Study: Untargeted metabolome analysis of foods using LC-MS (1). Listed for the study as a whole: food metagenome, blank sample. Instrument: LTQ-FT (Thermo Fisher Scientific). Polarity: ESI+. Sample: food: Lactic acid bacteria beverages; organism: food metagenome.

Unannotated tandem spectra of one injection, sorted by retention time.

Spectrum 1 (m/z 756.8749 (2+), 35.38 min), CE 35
[
	1244.679, 12
	1227.608, 11
	1117.665, 13
	1116.683, 29
	970.497, 37
	969.464, 100
	882.478, 10
	748.278, 13
	739.534, 10
	683.640, 8
	682.681, 67
	674.533, 9
	673.703, 52
	633.052, 12
	623.524, 8
	545.445, 15
	544.352, 88
	397.334, 16
]

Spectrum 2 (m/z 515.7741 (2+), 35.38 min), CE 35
[
	898.653, 12
	787.381, 3
	785.448, 3
	697.989, 2
	587.339, 100
	569.327, 7
	557.389, 3
	506.822, 3
	506.057, 2
	474.496, 3
	444.314, 73
	440.863, 2
]

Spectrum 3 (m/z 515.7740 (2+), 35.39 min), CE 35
[
	899.716, 3
	898.516, 19
	787.195, 5
	785.363, 3
	666.377, 5
	621.366, 3
	588.364, 5
	587.324, 100
	569.289, 9
	551.356, 4
	497.703, 3
	488.364, 4
	474.144, 4
	449.951, 7
	444.371, 95
	440.889, 4
	431.886, 2
	425.335, 3
]

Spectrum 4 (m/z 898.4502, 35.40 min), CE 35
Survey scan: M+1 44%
[
	885.721, 2
	881.483, 9
	880.370, 14
	864.585, 3
	847.998, 3
	790.463, 2
	766.490, 100
	748.390, 17
	661.239, 3
	656.462, 75
	653.296, 6
	639.353, 2
	638.112, 3
	635.148, 4
	569.320, 60
	552.461, 6
	524.401, 10
	437.143, 3
]

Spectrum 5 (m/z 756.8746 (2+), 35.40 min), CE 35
[
	1227.464, 9
	1117.649, 17
	1116.489, 24
	1066.659, 7
	970.548, 24
	969.507, 100
	748.299, 8
	739.540, 9
	738.530, 11
	732.122, 9
	691.369, 8
	683.075, 17
	682.469, 40
	673.551, 36
	660.981, 8
	632.879, 8
	545.428, 8
	544.316, 81
]

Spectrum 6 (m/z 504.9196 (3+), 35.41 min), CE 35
[
	683.155, 100
	682.415, 90
	673.749, 13
	634.030, 4
	633.033, 21
	624.538, 3
	623.849, 4
	544.307, 2
	485.440, 10
	455.246, 3
	449.584, 46
	440.250, 3
	149.995, 2
]

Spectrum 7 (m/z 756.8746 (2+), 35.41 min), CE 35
[
	1244.606, 10
	1227.639, 16
	1117.656, 13
	1116.629, 42
	971.646, 13
	970.492, 40
	969.471, 91
	882.503, 9
	748.226, 26
	683.582, 19
	682.666, 100
	673.739, 66
	631.471, 11
	623.755, 14
	545.480, 21
	544.349, 96
	397.321, 12
	269.214, 12
]

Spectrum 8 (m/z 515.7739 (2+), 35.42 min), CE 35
[
	898.479, 13
	787.502, 3
	599.637, 3
	587.343, 100
	569.467, 5
	557.294, 2
	474.289, 2
	444.308, 71
	440.945, 2
	434.033, 3
]

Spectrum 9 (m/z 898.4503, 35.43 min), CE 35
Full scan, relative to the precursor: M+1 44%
[
	883.881, 3
	881.485, 12
	880.459, 19
	863.389, 4
	828.798, 3
	790.435, 3
	766.518, 100
	748.420, 20
	661.382, 3
	656.430, 77
	653.373, 6
	639.325, 4
	638.354, 3
	635.370, 5
	569.454, 77
	552.416, 7
	524.431, 13
	472.287, 4
]

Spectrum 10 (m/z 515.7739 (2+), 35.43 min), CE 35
[
	899.623, 6
	898.552, 17
	787.651, 3
	785.453, 3
	588.451, 21
	587.359, 100
	569.381, 6
	507.057, 3
	474.310, 4
	449.872, 3
	445.299, 12
	444.312, 73
	441.008, 2
]

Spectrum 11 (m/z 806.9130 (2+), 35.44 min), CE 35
[
	1366.697, 25
	1348.726, 35
	1312.775, 18
	1253.703, 13
	1235.847, 19
	1051.613, 14
	855.278, 15
	789.296, 79
	788.467, 14
	780.644, 20
	779.939, 100
	771.601, 19
	764.933, 50
	740.511, 23
	731.962, 40
	725.919, 11
	714.119, 11
	674.977, 10
]

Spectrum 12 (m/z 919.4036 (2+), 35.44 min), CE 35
[
	1755.125, 35
	1178.619, 60
	1157.632, 39
	1153.244, 37
	1122.895, 53
	993.364, 61
	976.692, 77
	972.305, 91
	907.170, 44
	901.366, 100
	894.825, 35
	882.519, 50
	872.014, 55
	853.252, 39
	847.717, 35
	846.482, 63
	823.914, 54
	810.685, 38
]

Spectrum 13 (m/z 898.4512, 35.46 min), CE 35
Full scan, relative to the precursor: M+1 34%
[
	881.422, 7
	880.324, 16
	857.852, 3
	790.486, 5
	766.426, 100
	748.290, 18
	661.222, 6
	656.439, 66
	653.786, 3
	653.143, 9
	638.600, 3
	635.365, 6
	569.372, 79
	552.374, 10
	524.368, 7
	506.357, 2
	472.289, 4
	411.371, 3
]

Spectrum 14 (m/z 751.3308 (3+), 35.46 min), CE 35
[
	1997.116, 35
	1993.681, 100
	1991.074, 51
	1989.047, 97
	1971.728, 27
	1970.632, 42
	1960.848, 48
	1960.147, 34
	1958.813, 50
	1949.309, 76
	1936.452, 55
	1934.994, 86
	1920.594, 40
	1883.499, 40
	1868.839, 24
	1849.535, 97
	980.885, 66
	737.337, 28
]

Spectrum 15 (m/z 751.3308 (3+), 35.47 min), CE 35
[
	1998.009, 14
	1979.820, 8
	1977.830, 5
	1976.568, 100
	1975.866, 4
	1974.937, 12
	1964.230, 6
	1962.661, 4
	1950.257, 17
	1947.808, 8
	1941.870, 22
	1935.993, 22
	1930.331, 4
	1875.960, 4
	1853.348, 14
	1830.218, 6
	981.113, 33
	900.057, 9
]

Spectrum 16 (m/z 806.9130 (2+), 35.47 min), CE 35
[
	1366.666, 14
	1348.719, 16
	1253.571, 14
	1235.621, 14
	1140.610, 10
	1122.543, 10
	1069.582, 13
	1051.573, 14
	855.410, 12
	790.117, 10
	789.199, 100
	780.550, 19
	779.918, 99
	771.238, 18
	764.919, 41
	740.952, 12
	731.982, 39
	618.425, 10
]

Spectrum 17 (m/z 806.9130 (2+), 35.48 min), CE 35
[
	1367.760, 11
	1366.678, 19
	1349.718, 14
	1348.684, 17
	1235.522, 9
	1069.595, 8
	793.116, 8
	789.592, 50
	788.849, 25
	781.220, 9
	780.154, 100
	772.155, 13
	771.358, 13
	765.173, 37
	740.692, 28
	732.183, 33
	725.949, 8
	674.999, 9
]

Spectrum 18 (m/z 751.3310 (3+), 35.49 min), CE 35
[
	1999.660, 34
	1996.360, 16
	1993.319, 9
	1991.957, 41
	1976.975, 12
	1970.621, 10
	1968.332, 11
	1964.143, 11
	1955.190, 17
	1950.974, 15
	1942.479, 17
	1934.557, 14
	1912.676, 9
	1890.203, 19
	1796.281, 13
	1794.228, 10
	980.947, 100
	899.884, 33
]

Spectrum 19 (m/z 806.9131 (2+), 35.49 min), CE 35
[
	1366.741, 15
	1348.684, 29
	1253.614, 11
	1235.664, 17
	1140.587, 8
	1122.538, 8
	1069.545, 9
	1051.627, 11
	789.195, 88
	780.650, 12
	779.872, 100
	771.212, 24
	765.015, 39
	740.592, 19
	731.902, 21
	726.209, 8
	714.032, 9
	656.945, 8
]

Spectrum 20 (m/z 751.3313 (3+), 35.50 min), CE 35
[
	1999.917, 5
	1994.307, 11
	1989.521, 6
	1988.192, 5
	1980.335, 7
	1976.122, 7
	1975.150, 5
	1972.980, 12
	1972.239, 27
	1970.987, 4
	1948.502, 100
	1924.460, 11
	1904.850, 3
	1895.374, 5
	1814.156, 4
	980.901, 10
	900.061, 4
	733.622, 6
]

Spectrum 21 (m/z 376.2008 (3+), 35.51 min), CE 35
[
	546.403, 16
	513.351, 6
	494.303, 26
	477.418, 6
	476.307, 10
	442.945, 23
	434.282, 14
	423.914, 4
	378.813, 56
	369.779, 13
	364.585, 100
	361.389, 6
	355.807, 5
	353.123, 88
	321.177, 10
	312.911, 5
	263.097, 24
	225.006, 9
]

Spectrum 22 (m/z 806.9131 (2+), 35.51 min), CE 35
[
	1367.761, 7
	1366.708, 11
	1349.708, 11
	1348.697, 19
	1253.631, 7
	1235.609, 8
	1140.609, 7
	855.438, 11
	789.660, 63
	788.869, 16
	780.131, 100
	771.260, 16
	765.191, 43
	741.408, 8
	740.541, 14
	732.703, 8
	732.037, 23
	675.115, 11
]

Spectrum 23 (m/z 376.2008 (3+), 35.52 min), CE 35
[
	546.389, 21
	513.356, 7
	494.413, 25
	477.443, 6
	476.350, 6
	442.857, 15
	434.392, 15
	423.787, 6
	378.806, 54
	369.876, 13
	365.251, 8
	364.529, 100
	361.222, 4
	353.169, 86
	321.249, 9
	305.375, 4
	263.237, 23
	225.047, 8
]

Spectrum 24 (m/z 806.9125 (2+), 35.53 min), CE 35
[
	1367.729, 10
	1366.753, 19
	1348.822, 20
	1253.683, 9
	1236.675, 10
	1235.795, 13
	855.401, 10
	790.019, 33
	789.296, 100
	780.571, 42
	779.888, 90
	771.601, 21
	764.989, 41
	741.627, 15
	740.508, 23
	732.138, 53
	714.144, 12
	675.161, 21
]

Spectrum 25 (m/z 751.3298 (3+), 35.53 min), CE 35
[
	1999.609, 34
	1997.526, 16
	1995.566, 12
	1983.737, 100
	1981.201, 11
	1980.598, 19
	1978.036, 25
	1960.516, 17
	1952.781, 12
	1947.568, 41
	1940.978, 16
	1920.765, 82
	1918.478, 22
	1867.429, 17
	1849.538, 10
	980.965, 13
	951.861, 9
	733.199, 12
]

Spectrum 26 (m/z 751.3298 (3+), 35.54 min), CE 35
[
	1996.011, 32
	1993.186, 13
	1992.115, 97
	1990.818, 21
	1986.825, 11
	1985.522, 17
	1983.123, 21
	1979.770, 21
	1973.496, 15
	1970.004, 21
	1960.034, 27
	1958.900, 40
	1952.993, 24
	1943.458, 34
	1905.288, 14
	1902.466, 33
	980.980, 100
	899.981, 33
]

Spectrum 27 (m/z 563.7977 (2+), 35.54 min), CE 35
[
	867.626, 6
	865.546, 4
	864.521, 15
	847.592, 7
	846.547, 19
	757.457, 3
	756.503, 15
	641.477, 4
	605.189, 3
	555.545, 38
	554.906, 100
	546.388, 4
	545.673, 8
	499.763, 4
	481.450, 7
	443.036, 7
	434.122, 11
	263.187, 14
]

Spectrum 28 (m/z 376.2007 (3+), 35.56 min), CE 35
[
	546.490, 13
	513.380, 6
	494.420, 20
	477.417, 6
	476.424, 8
	442.864, 18
	434.266, 14
	379.474, 6
	378.792, 45
	369.939, 12
	364.618, 100
	355.625, 5
	354.152, 4
	353.202, 83
	321.347, 6
	305.316, 3
	263.169, 22
	225.112, 9
]

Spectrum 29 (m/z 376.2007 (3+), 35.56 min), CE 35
[
	546.632, 12
	494.394, 21
	477.406, 5
	476.421, 6
	443.408, 7
	442.758, 11
	434.564, 12
	379.067, 38
	369.894, 22
	364.692, 100
	361.172, 5
	358.937, 4
	355.824, 6
	354.293, 9
	353.162, 76
	321.315, 8
	263.138, 23
	225.106, 8
]

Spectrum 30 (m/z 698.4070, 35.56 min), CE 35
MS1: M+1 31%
[
	680.492, 12
	679.872, 5
	678.049, 3
	660.382, 2
	644.474, 2
	528.445, 100
	482.289, 95
	464.192, 13
	454.337, 6
	383.165, 7
	318.246, 3
	312.244, 8
	294.352, 3
]

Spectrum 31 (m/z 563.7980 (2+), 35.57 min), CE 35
[
	867.537, 2
	865.580, 5
	864.538, 11
	847.502, 7
	846.518, 15
	757.572, 4
	756.488, 13
	641.429, 3
	555.056, 100
	546.047, 6
	499.509, 4
	481.404, 5
	442.950, 4
	434.479, 7
	433.776, 2
	353.276, 3
	263.211, 9
]

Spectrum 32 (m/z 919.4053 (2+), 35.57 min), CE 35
[
	1091.057, 48
	1085.738, 46
	1066.388, 45
	1029.755, 77
	980.997, 38
	910.256, 47
	903.831, 65
	901.379, 100
	898.505, 38
	896.953, 38
	892.076, 75
	890.252, 70
	884.906, 65
	880.196, 66
	870.198, 57
	865.005, 65
	861.043, 54
	811.049, 54
]

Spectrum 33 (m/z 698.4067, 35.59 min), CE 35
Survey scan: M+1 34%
[
	688.663, 3
	684.696, 3
	683.414, 2
	680.386, 7
	679.429, 6
	665.759, 2
	528.372, 98
	510.178, 2
	482.303, 100
	464.311, 14
	454.283, 6
	383.107, 12
	340.247, 3
	318.227, 5
	312.154, 15
	294.194, 3
]

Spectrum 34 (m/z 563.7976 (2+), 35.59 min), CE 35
[
	865.573, 4
	864.517, 10
	847.541, 4
	846.469, 12
	757.488, 2
	756.431, 10
	641.595, 4
	555.058, 100
	546.638, 3
	545.966, 6
	499.552, 4
	443.502, 3
	442.844, 4
	434.150, 3
	353.266, 4
	263.229, 7
]

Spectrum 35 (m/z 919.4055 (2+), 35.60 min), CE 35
[
	1838.916, 32
	1834.525, 27
	1831.559, 65
	1819.728, 60
	1777.180, 43
	1766.075, 48
	1093.708, 17
	1002.342, 32
	997.503, 47
	975.792, 57
	941.207, 25
	905.110, 100
	900.817, 27
	899.048, 84
	879.887, 20
	871.760, 62
	810.939, 21
	764.991, 20
]

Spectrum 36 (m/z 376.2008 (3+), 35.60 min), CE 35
[
	546.536, 24
	513.261, 5
	494.386, 27
	477.440, 5
	449.078, 4
	443.434, 10
	442.754, 14
	434.239, 13
	379.107, 29
	369.935, 14
	365.676, 5
	364.679, 100
	361.492, 5
	354.152, 13
	353.178, 80
	321.365, 7
	263.160, 22
	224.961, 5
]

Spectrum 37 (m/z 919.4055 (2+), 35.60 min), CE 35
[
	1827.079, 14
	1546.531, 62
	1384.559, 100
	1255.481, 24
	1093.431, 42
	1054.944, 14
	1013.057, 22
	904.967, 12
	901.251, 34
	890.505, 70
	883.051, 10
	873.213, 17
	866.901, 13
	853.934, 12
	848.262, 12
	831.868, 12
	773.773, 41
	692.789, 22
]

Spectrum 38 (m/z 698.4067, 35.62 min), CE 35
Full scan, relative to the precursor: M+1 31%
[
	680.300, 9
	658.027, 2
	528.349, 99
	482.379, 100
	464.229, 10
	454.393, 7
	383.238, 10
	340.342, 2
	318.208, 4
	312.178, 7
	294.305, 4
]

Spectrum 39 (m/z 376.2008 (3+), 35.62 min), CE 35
[
	546.557, 17
	513.393, 4
	494.359, 16
	476.386, 5
	442.953, 22
	434.454, 9
	379.025, 32
	369.965, 19
	365.640, 3
	364.653, 100
	361.379, 3
	355.704, 5
	354.164, 10
	353.142, 68
	321.363, 9
	305.283, 3
	263.217, 17
	225.006, 4
]

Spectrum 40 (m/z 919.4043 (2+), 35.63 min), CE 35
[
	1837.403, 28
	1745.120, 20
	1546.456, 57
	1384.480, 100
	1295.798, 11
	1255.467, 13
	1093.430, 57
	1048.479, 11
	1032.073, 20
	904.026, 11
	890.327, 82
	872.715, 11
	773.681, 37
	692.684, 24
	657.281, 14
	453.936, 13
	292.038, 22
	274.088, 23
]

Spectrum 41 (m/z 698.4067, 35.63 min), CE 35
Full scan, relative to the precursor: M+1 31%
[
	681.384, 4
	680.327, 8
	579.401, 2
	529.422, 35
	528.309, 87
	511.391, 2
	510.309, 3
	483.331, 31
	482.305, 100
	465.369, 3
	464.302, 12
	455.402, 2
	454.337, 5
	383.120, 6
	318.286, 4
	313.281, 2
	312.216, 10
	294.278, 2
]

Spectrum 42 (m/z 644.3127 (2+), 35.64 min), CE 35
[
	799.673, 3
	706.508, 3
	705.671, 3
	631.687, 2
	627.066, 9
	626.357, 22
	623.107, 2
	618.000, 13
	608.337, 100
	602.939, 6
	590.324, 71
	544.457, 2
	536.254, 2
	493.314, 2
]

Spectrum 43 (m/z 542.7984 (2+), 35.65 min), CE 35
[
	947.580, 10
	869.566, 40
	868.517, 87
	851.505, 12
	835.652, 8
	834.587, 24
	754.526, 14
	534.944, 14
	534.150, 100
	525.643, 17
	524.913, 10
	520.301, 7
	512.073, 32
	483.529, 34
	474.849, 8
	435.019, 26
	426.583, 6
	217.180, 16
]

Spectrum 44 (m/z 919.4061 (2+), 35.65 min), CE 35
[
	1751.241, 24
	1546.309, 38
	1384.398, 98
	1255.624, 23
	1136.814, 19
	1093.554, 70
	1014.382, 26
	983.823, 21
	948.289, 18
	891.354, 28
	890.376, 100
	853.300, 22
	852.271, 22
	773.750, 31
	764.861, 17
	692.748, 23
	657.568, 18
	274.125, 22
]

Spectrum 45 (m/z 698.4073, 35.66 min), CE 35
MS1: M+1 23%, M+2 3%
[
	681.408, 3
	680.414, 11
	529.394, 20
	528.294, 85
	483.354, 20
	482.316, 100
	464.315, 11
	454.342, 5
	383.233, 10
	318.232, 3
	312.215, 8
	294.184, 2
]

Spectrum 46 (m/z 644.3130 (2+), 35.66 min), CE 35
[
	755.264, 4
	635.959, 3
	629.472, 2
	626.480, 30
	622.716, 2
	617.936, 9
	611.896, 2
	608.302, 100
	603.917, 2
	602.970, 4
	590.343, 75
	544.477, 3
	440.387, 2
	397.323, 3
]

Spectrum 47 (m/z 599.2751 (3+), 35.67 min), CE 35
[
	817.632, 26
	809.202, 20
	808.539, 15
	790.802, 22
	783.701, 31
	775.112, 21
	774.286, 21
	742.591, 100
	675.499, 16
	587.494, 58
	546.290, 18
	545.464, 73
	539.483, 75
	533.538, 24
	528.252, 15
	527.530, 82
	518.108, 21
	517.464, 38
]

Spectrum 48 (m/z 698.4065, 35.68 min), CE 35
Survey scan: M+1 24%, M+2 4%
[
	681.522, 5
	680.463, 10
	579.441, 3
	529.384, 32
	528.318, 81
	483.353, 35
	482.321, 100
	465.239, 5
	464.297, 8
	455.345, 3
	454.316, 4
	384.149, 3
	383.155, 8
	365.338, 3
	318.196, 3
	312.129, 9
	294.263, 5
]

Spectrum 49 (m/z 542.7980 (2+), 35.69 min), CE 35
[
	947.693, 7
	869.582, 30
	868.569, 66
	851.599, 8
	835.604, 6
	834.537, 21
	754.539, 14
	535.055, 11
	534.194, 100
	525.481, 13
	512.469, 19
	511.818, 23
	492.503, 11
	484.064, 8
	483.327, 20
	435.511, 12
	434.865, 19
	217.149, 14
]

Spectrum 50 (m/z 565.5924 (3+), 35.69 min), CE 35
[
	767.266, 27
	758.108, 100
	749.211, 45
	667.014, 12
	597.344, 10
	553.825, 50
	540.795, 8
	524.106, 32
	515.052, 13
	511.831, 24
	505.837, 86
	499.878, 75
	493.894, 27
	487.607, 9
	483.759, 10
	469.073, 17
	459.890, 25
	450.951, 13
]

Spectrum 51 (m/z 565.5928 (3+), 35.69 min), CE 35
[
	767.692, 13
	766.914, 29
	758.542, 28
	757.927, 90
	749.147, 54
	740.090, 11
	666.832, 12
	555.950, 31
	553.688, 49
	524.063, 28
	511.895, 32
	505.727, 86
	499.753, 100
	493.840, 26
	487.756, 12
	469.284, 13
	460.032, 24
	450.758, 15
]

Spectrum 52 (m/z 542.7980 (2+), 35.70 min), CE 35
[
	947.612, 5
	870.621, 8
	869.570, 33
	868.519, 70
	851.576, 9
	835.606, 11
	834.507, 20
	754.585, 11
	535.059, 22
	534.216, 100
	526.141, 6
	525.320, 8
	512.589, 15
	511.855, 24
	492.466, 5
	483.572, 28
	435.012, 28
	217.184, 14
]

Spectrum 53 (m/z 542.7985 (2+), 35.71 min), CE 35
[
	869.559, 39
	868.557, 100
	852.532, 7
	851.620, 14
	835.597, 9
	834.638, 18
	754.593, 15
	534.528, 93
	533.870, 40
	525.620, 12
	520.453, 7
	512.132, 36
	484.033, 14
	483.362, 28
	434.991, 28
	426.650, 9
	251.110, 8
	217.100, 17
]

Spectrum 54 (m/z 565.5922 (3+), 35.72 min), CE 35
[
	767.126, 32
	758.635, 21
	757.947, 84
	749.250, 30
	731.143, 13
	666.904, 18
	555.952, 25
	553.728, 43
	541.087, 12
	523.884, 20
	511.839, 28
	505.702, 70
	499.882, 100
	493.883, 23
	487.891, 13
	469.178, 16
	459.719, 23
	450.932, 11
]

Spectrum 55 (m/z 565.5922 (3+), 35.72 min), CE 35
[
	767.106, 32
	758.166, 85
	749.066, 39
	667.031, 17
	554.241, 19
	553.611, 20
	541.073, 14
	523.875, 17
	514.889, 11
	511.786, 22
	505.841, 100
	499.840, 92
	493.762, 28
	487.795, 12
	483.808, 11
	469.045, 13
	459.954, 24
	450.816, 17
]

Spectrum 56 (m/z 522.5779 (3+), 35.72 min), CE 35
[
	702.578, 100
	693.588, 48
	684.396, 8
	675.511, 13
	661.570, 12
	660.756, 6
	652.371, 13
	586.151, 6
	580.402, 8
	553.648, 5
	540.858, 5
	510.744, 32
	468.709, 93
	462.745, 65
	456.670, 13
	450.884, 13
	440.638, 11
	245.046, 6
]

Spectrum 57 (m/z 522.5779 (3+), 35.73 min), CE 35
[
	703.037, 43
	702.395, 47
	693.668, 36
	684.686, 10
	675.755, 10
	662.012, 9
	661.168, 13
	652.864, 6
	586.955, 6
	580.627, 6
	538.647, 5
	511.213, 14
	510.568, 28
	468.868, 100
	462.846, 72
	456.572, 9
	450.901, 12
	440.856, 12
]

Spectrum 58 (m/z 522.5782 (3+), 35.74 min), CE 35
[
	702.646, 87
	693.645, 50
	684.608, 15
	675.554, 13
	661.413, 15
	660.428, 8
	652.387, 9
	604.995, 12
	580.675, 6
	571.707, 7
	510.791, 27
	504.858, 6
	468.715, 100
	462.789, 58
	456.751, 10
	450.747, 9
	440.736, 10
	245.064, 9
]

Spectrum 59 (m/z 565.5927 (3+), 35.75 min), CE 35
[
	767.017, 27
	758.135, 100
	749.179, 39
	740.147, 14
	556.026, 48
	553.726, 46
	540.927, 10
	523.976, 24
	514.732, 12
	511.722, 22
	505.762, 82
	499.777, 75
	493.776, 27
	487.796, 14
	483.702, 19
	469.160, 15
	459.827, 18
	450.884, 14
]

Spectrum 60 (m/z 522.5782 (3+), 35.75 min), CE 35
[
	703.528, 10
	702.616, 82
	693.617, 39
	684.412, 7
	675.588, 8
	661.685, 21
	660.616, 6
	652.673, 11
	643.426, 6
	510.833, 26
	482.990, 6
	469.517, 8
	468.773, 100
	462.807, 66
	456.801, 10
	450.863, 13
	440.815, 7
	245.020, 6
]

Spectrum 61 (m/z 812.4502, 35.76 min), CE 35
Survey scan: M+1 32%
[
	794.392, 8
	768.802, 2
	762.740, 3
	754.953, 2
	744.763, 2
	693.508, 3
	627.429, 3
	596.449, 63
	579.264, 7
	578.278, 9
	568.388, 5
	528.378, 100
	510.420, 4
	480.177, 3
	312.244, 7
	284.978, 4
	268.232, 3
]

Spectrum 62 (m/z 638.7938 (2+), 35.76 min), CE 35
[
	1131.561, 13
	1130.497, 62
	1003.335, 9
	1002.248, 28
	984.297, 18
	963.411, 34
	904.447, 36
	741.525, 11
	629.976, 16
	621.353, 12
	620.664, 9
	590.517, 44
	589.885, 100
	581.142, 21
	538.852, 34
	490.008, 10
	438.450, 11
	275.282, 11
]

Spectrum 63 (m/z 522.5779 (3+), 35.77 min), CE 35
[
	702.557, 68
	693.621, 32
	684.567, 9
	675.718, 6
	661.383, 11
	660.523, 6
	652.337, 5
	643.720, 4
	605.133, 7
	553.286, 5
	538.779, 6
	510.601, 25
	482.653, 5
	468.761, 100
	462.737, 65
	456.843, 7
	450.828, 16
	440.764, 9
]

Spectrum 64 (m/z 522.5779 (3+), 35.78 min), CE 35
[
	703.576, 5
	702.659, 93
	694.136, 16
	693.512, 31
	684.409, 8
	675.554, 5
	661.643, 15
	652.338, 7
	580.651, 11
	571.407, 5
	553.507, 5
	510.824, 20
	468.813, 100
	462.819, 70
	456.891, 16
	450.862, 14
	440.808, 9
	245.061, 5
]

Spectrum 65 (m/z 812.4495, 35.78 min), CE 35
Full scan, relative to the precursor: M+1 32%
[
	800.716, 5
	794.528, 4
	785.119, 7
	784.047, 10
	776.026, 2
	763.537, 3
	730.318, 3
	627.428, 5
	596.408, 59
	579.536, 7
	578.282, 9
	552.655, 2
	528.352, 100
	510.425, 4
	495.174, 3
	409.339, 3
	318.112, 8
	312.278, 10
]

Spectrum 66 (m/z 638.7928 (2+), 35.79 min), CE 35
[
	1131.469, 8
	1130.483, 42
	1076.507, 12
	1002.294, 14
	963.490, 20
	904.532, 20
	886.375, 9
	800.994, 9
	757.214, 7
	741.398, 8
	629.849, 18
	621.247, 10
	589.972, 100
	581.120, 21
	538.802, 11
	530.179, 9
	489.968, 10
	275.230, 11
]

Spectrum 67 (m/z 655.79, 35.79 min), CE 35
[
	646.881, 24
	644.768, 13
	640.686, 14
	638.032, 100
	637.421, 11
	628.917, 73
	619.991, 27
	614.477, 10
	613.864, 56
	611.851, 18
	607.609, 14
	606.810, 60
	598.030, 87
	589.136, 25
	579.897, 14
	573.333, 11
	555.896, 24
	546.926, 44
]

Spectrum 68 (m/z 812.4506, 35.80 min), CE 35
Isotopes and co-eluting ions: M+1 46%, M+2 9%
[
	800.559, 4
	794.383, 7
	789.679, 2
	784.118, 4
	779.136, 5
	761.507, 3
	740.412, 3
	627.196, 2
	596.344, 60
	579.352, 7
	578.350, 5
	528.380, 100
	510.470, 4
	495.166, 4
	318.263, 4
	312.299, 15
]

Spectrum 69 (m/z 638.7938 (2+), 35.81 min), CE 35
[
	1131.400, 20
	1130.514, 60
	1076.436, 10
	1002.575, 20
	1001.870, 15
	984.343, 23
	963.451, 26
	904.449, 35
	741.633, 14
	727.324, 14
	710.297, 12
	629.860, 36
	625.919, 12
	620.543, 10
	590.542, 22
	589.890, 100
	581.470, 14
	538.879, 29
]

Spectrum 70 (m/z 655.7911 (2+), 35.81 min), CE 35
[
	1002.407, 21
	997.420, 18
	979.442, 22
	738.456, 14
	646.970, 17
	644.059, 16
	640.902, 17
	638.489, 18
	637.827, 100
	628.845, 61
	619.749, 13
	613.926, 49
	606.963, 79
	598.018, 97
	579.918, 13
	564.862, 13
	555.740, 43
	546.821, 21
]

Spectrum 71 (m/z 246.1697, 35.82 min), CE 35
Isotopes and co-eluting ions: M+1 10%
[
	186.998, 100
	168.131, 3
	144.013, 2
	84.908, 20
]

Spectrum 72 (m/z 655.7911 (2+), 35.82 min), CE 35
[
	979.558, 14
	646.798, 47
	644.557, 10
	643.588, 13
	639.259, 15
	638.053, 90
	629.040, 78
	619.672, 12
	614.576, 34
	613.848, 29
	607.514, 32
	606.869, 52
	598.087, 100
	589.186, 14
	580.033, 23
	556.409, 14
	555.762, 29
	547.020, 38
]

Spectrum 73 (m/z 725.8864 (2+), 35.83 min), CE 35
[
	1205.756, 26
	1204.678, 94
	1091.574, 100
	996.660, 17
	979.584, 23
	978.541, 25
	907.530, 34
	868.743, 22
	711.556, 30
	710.855, 25
	708.712, 23
	660.083, 40
	602.860, 24
	583.205, 21
	563.025, 29
	554.010, 14
	360.209, 15
	247.153, 18
]

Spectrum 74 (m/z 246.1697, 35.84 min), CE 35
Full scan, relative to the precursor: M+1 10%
[
	186.991, 100
	84.930, 27
]
